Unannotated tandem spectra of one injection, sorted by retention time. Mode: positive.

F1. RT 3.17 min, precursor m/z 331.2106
95.9519=65 149.0613=246 150.0594=75 191.0607=70 227.0545=72 263.0054=70 264.9956=80 278.1522=72 329.1920=142 331.2097=1000

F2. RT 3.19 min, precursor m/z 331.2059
149.0591=310 154.9976=75 167.0247=75 194.0935=95 237.0866=95 239.2354=95 311.3028=75 315.1573=75 329.1671=149 331.2098=1000

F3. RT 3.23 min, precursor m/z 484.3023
159.0023=83 189.0758=94 248.0313=150 329.0842=158 337.7026=94 370.1150=86 395.4105=86 411.3035=94 458.9851=86 484.3026=1000

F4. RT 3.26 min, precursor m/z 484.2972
140.0691=176 243.0876=180 298.8547=108 340.3494=108 387.9184=129 420.0264=132 438.3081=309 442.2246=122 465.0171=108 484.3026=1000

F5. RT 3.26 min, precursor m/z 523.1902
213.1049=179 227.0760=165 241.0958=462 242.1020=182 255.1131=425 283.1083=653 284.1099=245 301.1182=1000 302.1215=311 460.1475=167

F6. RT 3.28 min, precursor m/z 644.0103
192.0822=92 207.0673=82 283.9469=72 454.3227=82 563.0445=77 599.9742=77 602.0278=114 641.0023=172 642.1700=94 644.0072=1000

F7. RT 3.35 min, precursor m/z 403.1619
149.0620=69 170.0460=52 230.1078=80 231.0838=67 238.0473=76 337.1265=56 379.0045=121 379.0370=54 387.0080=60 403.1615=1000

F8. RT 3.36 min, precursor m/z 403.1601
163.0440=87 177.0579=87 203.0875=103 285.9893=84 341.2341=122 378.0059=125 379.0045=96 382.0202=244 400.0362=103 403.1644=1000

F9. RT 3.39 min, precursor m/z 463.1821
150.0569=155 155.1082=80 213.9920=89 291.1390=111 321.0833=78 371.0875=72 395.2457=72 435.2654=91 461.2907=80 463.1870=1000

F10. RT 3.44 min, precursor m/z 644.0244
176.0670=642 177.0511=849 327.0048=660 344.2181=698 378.2041=660 406.2119=660 450.0717=1000 518.4474=868 580.8735=679 602.0192=905

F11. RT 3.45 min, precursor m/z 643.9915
129.0997=536 145.0475=589 205.1592=572 219.0179=661 243.1083=625 261.0445=572 279.0401=697 565.0888=607 602.0206=607 641.5151=1000

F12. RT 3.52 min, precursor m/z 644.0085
403.1318=65 430.9680=55 484.2396=90 511.6780=59 521.1284=72 536.9716=65 635.4356=59 640.9982=281 641.5083=72 644.0089=1000

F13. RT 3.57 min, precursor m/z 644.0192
224.9856=93 265.0698=127 376.4479=104 525.1239=109 602.0186=122 622.0278=93 641.0038=199 641.2681=93 642.0444=104 644.0170=1000

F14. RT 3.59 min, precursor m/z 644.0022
171.1104=417 302.1269=396 391.1396=365 405.8842=417 433.3237=448 508.9462=333 597.1081=375 602.0252=959 641.0066=1000 641.5380=427

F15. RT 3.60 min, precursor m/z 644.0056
308.1097=57 399.0161=74 401.0693=57 526.2537=80 537.6217=72 602.0312=72 638.5782=57 640.5291=78 641.0045=147 644.0067=1000

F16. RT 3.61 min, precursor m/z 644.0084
220.0404=39 408.9177=38 446.2748=34 489.5724=32 523.7388=33 572.5030=34 602.0232=64 611.1304=33 641.0116=127 644.0085=1000

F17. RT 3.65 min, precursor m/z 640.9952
136.0788=688 147.0485=812 321.2147=729 367.1683=1000 455.4852=625 519.9974=729 531.0334=688 543.5018=688 602.0242=729 622.0320=688

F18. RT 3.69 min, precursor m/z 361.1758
227.1126=332 240.0905=239 243.1119=145 255.1139=997 285.1272=170 297.1233=1000 313.0045=190 315.1373=343 343.1615=163 344.2287=232

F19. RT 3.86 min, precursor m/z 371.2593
120.9794=418 126.0889=430 220.1139=405 251.9421=430 264.1353=405 335.2323=430 339.0006=481 349.0070=835 353.2479=1000 358.0099=620

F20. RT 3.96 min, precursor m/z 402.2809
88.0431=107 115.9592=110 161.1199=93 163.1477=87 203.0227=99 254.9230=90 306.8673=85 378.0003=99 386.4496=144 402.2855=1000

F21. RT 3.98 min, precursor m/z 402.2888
273.9224=89 316.9632=103 345.9856=116 356.9872=162 359.2538=137 366.9976=116 369.0090=89 378.1830=84 381.0312=103 402.2860=1000

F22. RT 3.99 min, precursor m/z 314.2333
85.0297=241 86.0352=89 149.0590=1000 150.0641=116 153.0018=122 153.1265=149 223.0130=89 284.9476=101 291.1572=89 314.2292=554

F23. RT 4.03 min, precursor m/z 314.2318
85.0283=343 106.0396=86 135.1148=76 144.1013=146 149.0284=74 149.0582=914 150.0581=105 153.1266=166 255.1535=70 314.2360=1000

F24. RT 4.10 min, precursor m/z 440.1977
119.0620=119 120.8932=131 145.0336=297 177.0539=1000 178.0600=206 224.9455=110 241.0727=108 325.1093=209 333.9444=160 408.7156=131

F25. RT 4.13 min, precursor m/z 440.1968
145.0317=217 177.0185=88 177.0535=1000 178.0507=156 193.0867=93 206.1762=91 308.0685=136 351.0806=191 375.2772=73 412.9832=98

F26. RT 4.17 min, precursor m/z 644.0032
386.4498=104 413.3028=197 431.3142=197 432.3136=233 578.4653=96 602.0187=143 619.0047=93 622.0275=104 622.3603=96 644.0104=1000

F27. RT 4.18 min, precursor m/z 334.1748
168.9681=519 177.0064=367 237.1534=1000 246.1554=722 281.2210=354 286.1548=367 294.9709=392 324.9938=342 331.2140=595 332.2546=354

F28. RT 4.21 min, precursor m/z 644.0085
241.0169=125 261.0058=119 360.9595=128 360.9930=119 399.3197=119 428.2219=115 466.2069=128 520.2219=115 602.0176=157 644.0135=1000

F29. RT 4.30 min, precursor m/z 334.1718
95.0494=413 107.0834=571 149.0595=1000 205.0919=460 228.9035=413 246.1595=746 252.0796=571 267.1002=397 274.1143=603 280.8923=397

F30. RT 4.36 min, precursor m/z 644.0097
201.0678=105 269.9357=105 353.3677=94 522.2465=94 549.2170=108 552.7481=102 581.9729=97 583.0941=100 601.3432=105 644.0074=1000

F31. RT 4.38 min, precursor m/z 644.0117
177.0526=169 252.1563=82 270.1309=82 383.0362=82 384.9868=82 392.0331=85 398.1080=79 602.0140=123 641.0000=117 644.0103=1000

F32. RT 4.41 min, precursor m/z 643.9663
193.0600=653 288.1248=673 428.9958=694 511.1974=837 545.0381=755 580.0506=694 602.0270=1000 619.7737=735 622.0392=653 640.8856=837

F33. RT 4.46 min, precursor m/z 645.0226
151.1184=382 177.0542=1000 272.9221=421 316.8163=294 325.0951=314 373.0475=304 375.0926=314 491.3753=274 491.4096=382 600.1768=294

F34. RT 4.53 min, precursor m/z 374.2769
159.1171=62 213.1642=60 227.1786=51 239.1795=90 245.1531=82 254.2020=60 337.2512=72 355.2629=1000 356.2663=278 374.2762=108

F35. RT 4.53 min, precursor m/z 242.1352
151.0848=98 170.0757=191 175.0905=107 177.0862=151 191.1030=156 195.0861=107 215.1150=133 224.1247=1000 233.1311=828 242.1340=930

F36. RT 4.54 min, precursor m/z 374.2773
159.1167=82 199.1495=56 213.1622=58 239.1788=98 245.1540=88 254.2033=63 337.2542=72 355.2628=1000 356.2659=325 374.2766=97

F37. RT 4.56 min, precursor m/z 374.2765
159.1196=77 213.1613=70 245.1499=71 254.2099=57 273.1829=63 337.2513=57 355.2627=1000 356.2674=249 357.2701=90 374.2776=104

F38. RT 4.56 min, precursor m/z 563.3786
86.0955=37 248.1131=28 262.1216=25 264.9073=28 384.1575=49 413.1426=25 447.2359=28 465.2323=43 561.3286=34 563.3762=1000

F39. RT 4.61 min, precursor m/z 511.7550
161.1333=57 279.0383=151 335.0265=77 481.0859=152 491.2466=99 500.2463=1000 500.7461=496 501.2494=172 501.7530=68 511.7501=87

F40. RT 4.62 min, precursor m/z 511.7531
207.0300=56 279.0391=101 335.0275=57 425.0929=108 481.0859=154 491.2430=92 491.7494=56 500.2480=1000 500.7493=481 501.2517=101

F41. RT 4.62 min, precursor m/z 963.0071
299.0764=128 331.1012=322 332.0974=106 423.3596=108 445.1335=330 489.1158=110 507.1318=1000 508.1313=265 525.0933=120 962.9962=141

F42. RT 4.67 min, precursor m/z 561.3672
121.0993=104 174.1369=110 175.0352=94 261.0329=94 408.0154=114 453.2041=97 505.2872=107 517.2208=104 518.1450=110 561.3621=1000

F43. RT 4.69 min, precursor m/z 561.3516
148.9777=821 260.0868=847 317.1522=847 326.9644=975 367.3328=898 371.1077=847 486.8456=1000 491.8387=923 509.2056=975 530.2768=847

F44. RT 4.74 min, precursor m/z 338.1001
83.0870=806 151.1465=611 195.1155=500 234.1267=1000 264.9407=667 268.8538=778 269.9168=889 287.9009=555 313.1993=528 330.1804=722

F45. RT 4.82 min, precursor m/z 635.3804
120.0820=110 149.0057=116 159.1143=122 363.9935=154 405.6872=113 459.3436=389 460.3467=226 589.5574=110 633.3936=110 635.3738=1000

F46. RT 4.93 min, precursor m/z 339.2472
119.0504=45 135.1151=51 156.0928=42 179.0827=47 182.1084=57 193.0032=44 320.3960=45 336.9700=77 337.1033=1000 339.2513=370

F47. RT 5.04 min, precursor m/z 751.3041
183.0184=61 232.9932=63 319.2101=65 341.1656=61 362.0204=91 437.1921=1000 438.1960=314 439.2057=109 527.0790=65 721.3784=63

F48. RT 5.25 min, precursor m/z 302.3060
88.0395=95 155.0378=70 167.9500=73 168.0731=73 171.0142=73 205.1573=104 211.0312=89 214.7615=80 242.1379=76 302.3095=1000

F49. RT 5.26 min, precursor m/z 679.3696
175.9513=122 246.9424=112 275.0302=146 337.0979=116 381.2524=116 428.1769=201 538.5232=129 638.8950=133 653.3539=126 677.4442=1000

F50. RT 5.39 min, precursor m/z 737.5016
170.8771=22 184.0705=33 352.7946=19 383.0498=22 582.1431=20 663.5665=22 695.9824=26 707.9405=22 710.6317=20 737.5057=1000

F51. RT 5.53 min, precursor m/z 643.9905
101.0603=737 171.0050=842 235.1172=789 342.1693=763 367.9247=921 400.8591=737 499.8135=789 509.8870=1000 630.9944=816 641.0604=895

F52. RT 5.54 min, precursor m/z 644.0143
226.8565=110 267.1180=137 309.1813=96 577.2832=96 582.5042=137 592.5590=120 593.9877=123 605.9424=110 622.0312=99 644.0063=1000

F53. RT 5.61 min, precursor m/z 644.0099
207.0058=153 263.2061=104 518.7916=149 560.5070=115 569.3249=111 608.4105=125 608.8906=115 616.0180=118 640.9848=128 644.0109=1000

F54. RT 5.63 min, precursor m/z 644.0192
149.1167=684 184.0702=684 187.9937=789 189.0937=710 243.0327=842 243.1553=921 273.1505=737 351.1823=842 489.8654=1000 540.1602=789

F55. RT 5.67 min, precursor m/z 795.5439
99.9838=17 149.0235=18 234.0607=18 378.0014=19 474.9626=19 514.3981=20 711.9741=18 748.0106=20 791.5905=24 795.5429=1000

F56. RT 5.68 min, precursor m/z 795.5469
284.0873=21 312.8551=21 323.1299=23 377.1910=26 398.0674=27 613.9597=26 680.2068=29 729.9543=32 759.8956=34 795.5456=1000

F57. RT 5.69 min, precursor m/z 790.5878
133.1013=216 184.0717=1000 264.2636=209 484.1578=269 497.0799=224 575.3061=216 734.6848=321 787.6688=284 788.6213=828 790.5994=410

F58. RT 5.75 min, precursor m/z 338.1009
133.0849=744 184.0787=675 215.0319=814 216.8709=1000 249.1770=605 256.9744=675 331.1875=558 331.2123=488 332.8722=512 336.0974=465

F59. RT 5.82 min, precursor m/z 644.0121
133.9675=76 178.1203=95 179.0117=95 317.0604=159 330.0486=105 353.0245=130 487.5713=86 508.9848=79 518.5853=79 644.0113=1000

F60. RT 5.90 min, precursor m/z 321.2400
94.0660=83 156.9899=99 226.0834=92 237.0349=69 259.9920=96 264.2009=79 265.1769=73 295.2826=109 319.1458=73 321.2415=1000

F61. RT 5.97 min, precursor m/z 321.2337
111.1155=1000 125.1369=595 127.0686=619 130.0875=619 165.0831=786 179.1869=548 200.1716=691 225.0172=667 242.2594=619 262.9056=715

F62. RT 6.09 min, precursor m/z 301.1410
125.9844=83 167.0278=73 190.9558=70 191.1597=73 228.9880=91 230.9287=93 267.1889=78 274.1597=70 296.8805=78 301.1382=1000

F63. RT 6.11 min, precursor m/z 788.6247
124.9992=80 184.0730=1000 185.0749=66 296.9591=45 312.1298=39 374.8130=44 768.0922=40 785.6450=121 786.6624=51 788.6297=179

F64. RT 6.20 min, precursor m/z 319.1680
120.0283=1000 293.2128=636 302.0963=636 317.2393=758

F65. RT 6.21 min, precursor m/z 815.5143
124.9992=138 166.0599=57 184.0731=1000 264.2761=72 417.2921=51 457.0186=51 811.6620=84 812.6422=107 813.6801=57 815.5121=470

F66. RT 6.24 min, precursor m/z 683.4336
154.0217=45 252.2681=50 290.1007=55 332.1873=52 333.1067=42 378.1903=38 416.9943=56 548.6206=40 651.0110=38 683.4319=1000

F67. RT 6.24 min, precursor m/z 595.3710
158.0805=406 230.1120=500 307.0580=453 353.2788=453 364.0300=437 384.9020=406 509.2692=1000 510.2792=422 528.5294=453 568.4509=406

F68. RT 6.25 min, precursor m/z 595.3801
284.9733=38 329.1826=36 362.8317=38 509.2722=120 542.9106=53 560.4341=38 560.8760=39 575.6945=45 593.3535=36 595.3796=1000

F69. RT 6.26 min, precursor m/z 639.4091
145.0573=31 200.0989=52 214.1257=34 252.0396=30 420.2569=29 479.1726=46 545.5067=37 553.3020=29 592.5060=30 639.4124=1000

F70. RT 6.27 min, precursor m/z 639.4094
262.7905=53 284.2206=53 375.2264=48 387.1383=43 390.0638=57 462.1716=54 468.2082=51 534.0433=43 621.1343=44 639.4108=1000

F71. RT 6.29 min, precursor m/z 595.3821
154.0482=64 295.1017=48 301.0249=48 339.2843=50 346.9075=82 422.7631=56 492.5825=60 538.9666=64 592.4940=66 595.3826=1000

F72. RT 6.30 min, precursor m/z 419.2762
136.0743=36 172.0648=40 221.0498=46 357.2271=113 377.0756=34 379.2633=34 390.8894=37 395.4674=36 417.2477=42 419.2755=1000

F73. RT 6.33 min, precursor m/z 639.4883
321.2135=178 337.1093=85 339.2219=1000 340.2231=257 357.2331=994 358.2338=318 375.2401=314 376.2490=98 380.2414=63 639.4894=966

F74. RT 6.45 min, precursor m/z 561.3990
102.0515=109 199.0100=93 224.1734=83 296.9333=103 398.2823=86 407.0467=83 424.8750=83 501.2753=122 534.2731=86 561.4004=1000

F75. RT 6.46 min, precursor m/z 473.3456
133.0822=88 159.0392=88 175.1350=147 204.1380=97 355.2029=82 371.1812=97 397.7790=97 438.0334=94 448.7328=97 473.3463=1000

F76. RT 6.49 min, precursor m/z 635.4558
332.0569=109 337.1063=600 337.2086=350 355.2174=991 356.2184=124 373.2247=1000 374.2332=115 378.2353=121 420.2724=112 635.4552=824

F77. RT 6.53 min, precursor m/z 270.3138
85.1002=64 119.0883=86 156.0102=93 225.0350=86 232.9818=61 242.9071=51 253.1820=93 268.2649=115 270.3120=1000

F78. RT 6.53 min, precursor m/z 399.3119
85.0268=84 133.9729=164 247.0160=87 285.1508=102 312.1918=99 346.2101=93 366.9964=90 388.7457=99 397.1478=96 399.3087=1000

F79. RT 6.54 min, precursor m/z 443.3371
118.0025=63 128.0728=65 243.1419=65 243.1813=63 297.1132=59 330.8618=61 413.0584=68 441.2200=76 441.2580=65 443.3369=1000

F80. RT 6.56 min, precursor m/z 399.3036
97.0519=75 228.7616=75 262.9247=115 262.9758=75 283.2609=117 368.0010=121 378.0002=157 379.0024=97 397.1429=143 399.3067=1000

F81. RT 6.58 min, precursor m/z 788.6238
124.9973=30 184.0731=1000 185.0769=82 366.1421=40 682.9880=33 785.6621=82 788.6237=182

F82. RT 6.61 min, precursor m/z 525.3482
88.0371=102 106.0491=113 173.0189=117 184.0753=378 339.2918=146 341.3051=597 342.3195=126 354.3083=137 421.2713=124 525.3516=1000

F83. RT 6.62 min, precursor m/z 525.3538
88.0396=118 184.0703=133 339.2890=68 341.3052=432 342.3084=70 354.3029=71 421.2807=142 508.2986=84 522.3592=142 525.3510=1000

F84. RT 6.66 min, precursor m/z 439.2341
145.0998=89 151.0856=98 233.0815=144 239.1452=121 319.2018=167 337.2050=1000 338.2059=226 371.1714=92 393.2281=200 407.9662=121

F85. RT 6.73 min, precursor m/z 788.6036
184.0724=1000 185.0773=107 226.9481=33 337.1970=33 785.6489=47 786.6023=36 786.6281=41 788.6082=219

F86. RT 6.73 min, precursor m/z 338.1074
112.1138=98 124.9987=98 149.0108=94 203.1026=94 271.0580=107 277.8625=107 314.0230=94 315.1431=119 331.2381=156 338.1045=1000

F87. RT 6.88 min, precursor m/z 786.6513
86.0956=39 124.9946=38 184.0392=31 184.0730=1000 185.0789=110 786.6600=40

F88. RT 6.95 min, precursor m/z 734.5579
81.0705=82 125.0012=62 184.0726=1000 184.7945=65 339.2907=140 340.2820=65 392.2976=87 520.1205=64 591.5731=69 732.5574=78

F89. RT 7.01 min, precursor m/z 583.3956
138.0608=735 168.9421=823 201.1607=853 357.2318=794 360.1998=764 383.3615=912 389.2674=1000 421.8147=853 475.9968=1000 497.3576=764

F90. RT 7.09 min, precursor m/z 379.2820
80.9514=89 184.0715=121 279.1324=65 295.2027=56 308.9577=59 319.1693=62 323.1028=47 376.3318=89 377.2934=83 379.2820=1000

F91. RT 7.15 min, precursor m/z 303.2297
88.0270=38 95.0887=41 113.0637=53 138.0886=34 153.0218=50 169.0323=34 287.2263=28 303.2292=1000

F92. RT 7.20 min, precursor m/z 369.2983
113.0981=48 137.0932=53 155.1276=50 158.1238=50 184.0721=77 265.2673=48 327.8852=53 356.2497=66 367.2270=123 369.2956=1000

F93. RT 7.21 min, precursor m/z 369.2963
123.1151=69 184.0722=92 219.2185=69 279.0474=56 320.6822=117 322.7725=79 328.1223=66 367.1385=59 367.2743=77 369.2954=1000

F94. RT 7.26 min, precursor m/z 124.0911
96.0493=111 101.0666=54 124.0876=1000

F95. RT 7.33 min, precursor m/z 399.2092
93.0715=92 132.9753=99 199.0818=110 219.1872=113 262.2556=110 311.2942=144 341.7508=110 378.0002=171 397.1862=120 399.2107=1000

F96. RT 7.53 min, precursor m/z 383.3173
122.0261=63 206.9682=57 324.3392=66 338.3428=104 363.1730=68 367.1382=76 381.1288=87 381.1556=90 381.2772=169 383.3122=1000

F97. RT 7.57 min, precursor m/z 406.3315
80.9280=92 184.0733=335 264.2747=154 274.0695=89 294.8547=81 320.2136=84 351.1241=73 357.2261=73 360.3166=170 406.3317=1000

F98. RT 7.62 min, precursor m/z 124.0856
83.0564=55 116.9724=101 124.0876=1000

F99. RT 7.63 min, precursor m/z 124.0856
83.0591=18 124.0876=1000

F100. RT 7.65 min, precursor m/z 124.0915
83.0609=1000 84.0711=959

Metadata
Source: Homo sapiens
MS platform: impact
Preparation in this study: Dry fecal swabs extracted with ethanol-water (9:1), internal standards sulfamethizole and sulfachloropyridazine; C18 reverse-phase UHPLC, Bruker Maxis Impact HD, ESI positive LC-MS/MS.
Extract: ethanol-water (9:1)
Time: day 6
Material: feces
Method: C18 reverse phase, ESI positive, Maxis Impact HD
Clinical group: healthy
Dataset: Malawi Legume Study
